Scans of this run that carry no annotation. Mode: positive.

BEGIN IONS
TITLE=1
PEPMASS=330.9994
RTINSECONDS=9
80.975 11
91.053 13
92.060 21
98.985 100
100.989 4
125.967 3
149.021 16
150.023 7
150.030 3
169.913 7
174.993 28
176.973 5
176.988 37
205.087 10
206.089 4
228.898 10
237.202 4
252.998 35
254.989 15
255.003 4
270.905 8
271.010 6
271.955 4
272.122 4
286.975 6
312.934 7
313.099 2
314.145 31
330.999 45
END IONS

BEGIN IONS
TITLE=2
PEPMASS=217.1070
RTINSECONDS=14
54.986 11
56.981 2
83.050 4
91.047 6
97.004 3
98.971 100
101.056 5
114.914 14
118.083 2
139.000 5
139.036 8
155.067 23
156.925 4
156.975 2
157.011 43
157.126 3
158.003 6
173.073 16
174.939 5
175.973 4
199.165 2
END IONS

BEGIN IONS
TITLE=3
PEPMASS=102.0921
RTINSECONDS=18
60.045 100
60.080 10
102.089 66
END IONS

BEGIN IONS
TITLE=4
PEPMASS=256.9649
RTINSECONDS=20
54.985 5
80.950 8
89.031 4
98.975 13
98.980 8
131.077 8
131.085 5
136.984 11
155.078 19
164.086 6
173.126 32
173.135 25
215.154 7
256.963 100
END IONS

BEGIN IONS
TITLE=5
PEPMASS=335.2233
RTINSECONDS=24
89.059 51
133.091 13
136.946 13
138.939 57
144.929 7
172.961 22
236.920 100
318.192 91
326.695 51
335.218 83
END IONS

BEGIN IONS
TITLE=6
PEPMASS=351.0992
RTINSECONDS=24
104.992 18
112.892 4
127.085 8
172.952 7
186.993 50
187.009 7
188.929 10
269.000 100
351.096 99
END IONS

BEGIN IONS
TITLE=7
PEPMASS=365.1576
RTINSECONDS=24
112.891 2
144.932 1
160.904 1
194.093 2
282.873 3
282.950 2
304.974 4
365.153 100
END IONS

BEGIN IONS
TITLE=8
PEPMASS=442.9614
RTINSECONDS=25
262.978 6
278.948 6
278.958 13
344.991 10
360.960 100
END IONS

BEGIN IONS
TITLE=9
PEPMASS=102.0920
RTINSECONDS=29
60.047 100
60.084 11
102.092 79
END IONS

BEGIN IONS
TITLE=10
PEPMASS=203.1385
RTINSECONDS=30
60.042 3
60.045 5
71.951 6
82.999 100
99.049 7
101.008 96
101.947 22
102.091 21
102.103 4
102.955 9
105.067 8
111.004 6
120.944 10
120.968 4
128.054 4
128.067 4
128.948 8
129.068 6
142.121 8
142.938 4
143.020 21
143.054 77
144.059 4
161.091 5
161.097 9
161.964 16
162.008 9
186.110 8
186.119 5
203.139 26
END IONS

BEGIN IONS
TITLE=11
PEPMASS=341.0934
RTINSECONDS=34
152.064 8
165.073 14
229.045 17
280.957 19
341.096 100
END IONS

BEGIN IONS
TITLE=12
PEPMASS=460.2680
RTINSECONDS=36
74.098 40
119.082 1
132.134 1
135.082 1
256.967 1
339.871 2
387.162 2
415.192 2
415.210 9
460.263 100
END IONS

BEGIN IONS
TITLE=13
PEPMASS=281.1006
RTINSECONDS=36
84.084 7
97.053 15
98.977 100
100.973 31
119.043 59
127.091 50
155.060 39
159.032 88
197.095 33
198.094 44
198.133 11
236.918 24
281.104 65
END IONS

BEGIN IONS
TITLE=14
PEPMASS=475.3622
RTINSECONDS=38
88.113 8
89.116 3
100.114 7
292.207 2
293.187 2
302.188 2
376.259 69
415.204 2
473.860 3
475.363 100
END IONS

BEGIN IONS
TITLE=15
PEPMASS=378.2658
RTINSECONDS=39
84.077 2
98.975 3
126.065 3
192.116 2
194.116 3
216.953 2
216.992 2
220.136 3
255.971 2
256.966 17
257.966 26
279.096 1
279.113 1
293.207 6
303.190 5
304.188 14
378.263 100
END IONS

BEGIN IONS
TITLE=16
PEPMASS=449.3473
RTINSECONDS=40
74.098 23
133.062 13
134.063 4
376.261 20
449.343 100
END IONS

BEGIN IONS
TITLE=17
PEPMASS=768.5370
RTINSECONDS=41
376.256 100
393.285 56
393.320 4
751.519 11
768.543 17
END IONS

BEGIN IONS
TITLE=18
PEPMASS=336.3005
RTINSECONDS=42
86.097 13
102.128 15
235.179 100
336.299 3
END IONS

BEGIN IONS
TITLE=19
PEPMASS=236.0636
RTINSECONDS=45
58.067 8
59.071 2
86.098 100
87.101 55
159.067 3
END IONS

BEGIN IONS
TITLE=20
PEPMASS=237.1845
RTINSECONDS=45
58.068 1
59.072 1
86.098 24
87.100 21
88.105 7
98.976 9
98.991 2
99.013 1
111.059 1
154.976 1
158.995 4
159.034 4
160.068 1
195.099 1
195.125 2
195.954 1
195.977 1
220.127 1
237.187 100
END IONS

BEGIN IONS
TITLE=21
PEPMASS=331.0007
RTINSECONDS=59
91.055 31
92.054 14
98.985 100
139.015 6
149.024 28
150.024 38
174.987 7
175.000 15
176.988 52
205.077 5
210.979 10
227.149 10
229.928 8
234.898 11
252.983 8
252.997 27
254.995 47
313.240 18
314.148 87
330.998 34
END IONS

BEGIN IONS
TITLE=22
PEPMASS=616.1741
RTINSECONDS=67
498.148 2
557.159 12
599.434 2
614.207 1
616.172 100
END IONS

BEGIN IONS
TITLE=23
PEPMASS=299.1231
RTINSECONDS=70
57.074 6
91.057 6
96.952 16
98.978 8
130.938 88
150.045 4
153.010 7
180.976 3
187.001 100
196.947 2
209.087 9
216.950 4
236.931 2
236.970 6
243.063 57
254.942 9
267.026 4
299.121 63
END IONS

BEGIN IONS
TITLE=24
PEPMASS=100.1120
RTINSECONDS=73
53.041 2
55.057 100
58.067 6
58.073 7
83.087 69
100.114 89
END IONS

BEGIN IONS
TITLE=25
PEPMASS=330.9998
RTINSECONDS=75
80.976 4
91.053 31
92.053 6
92.061 6
98.984 100
149.025 15
150.025 17
174.987 21
176.992 20
177.000 18
206.088 7
252.995 41
254.997 34
314.144 58
331.002 66
END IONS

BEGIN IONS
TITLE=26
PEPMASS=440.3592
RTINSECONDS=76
57.073 9
71.086 8
87.051 9
88.118 4
89.063 6
99.010 4
185.155 5
214.956 19
229.999 6
244.180 6
256.961 6
256.983 5
259.938 32
259.964 3
267.255 6
283.170 16
317.032 10
319.989 10
338.970 14
423.301 12
423.327 100
423.346 20
END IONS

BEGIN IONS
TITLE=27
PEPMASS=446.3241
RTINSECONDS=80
221.933 4
256.965 3
281.967 4
281.987 5
342.020 9
387.247 100
402.180 3
411.308 3
429.289 4
429.389 2
446.321 66
END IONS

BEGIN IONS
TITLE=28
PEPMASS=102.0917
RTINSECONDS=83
60.047 100
60.084 7
102.092 67
END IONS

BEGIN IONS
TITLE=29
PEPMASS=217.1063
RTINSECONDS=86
54.988 14
55.063 4
74.948 2
83.052 5
96.957 7
98.975 100
111.045 11
111.119 5
113.954 3
114.917 5
115.956 10
129.075 15
133.101 4
133.975 6
138.973 4
139.004 2
154.984 4
155.068 14
156.931 11
156.978 8
157.016 52
157.034 8
157.052 10
157.133 6
158.009 6
158.018 11
158.941 8
158.985 3
173.077 19
173.093 3
175.971 5
175.986 10
181.010 5
182.073 2
200.082 15
217.110 55
END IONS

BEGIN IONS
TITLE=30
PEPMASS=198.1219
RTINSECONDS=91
84.086 5
85.041 29
97.037 9
98.977 25
98.986 10
110.057 3
113.038 6
114.030 73
127.086 60
138.049 3
156.079 74
156.105 33
157.093 11
198.120 100
END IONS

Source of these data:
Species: Homo sapiens
Material: plasma
Dataset: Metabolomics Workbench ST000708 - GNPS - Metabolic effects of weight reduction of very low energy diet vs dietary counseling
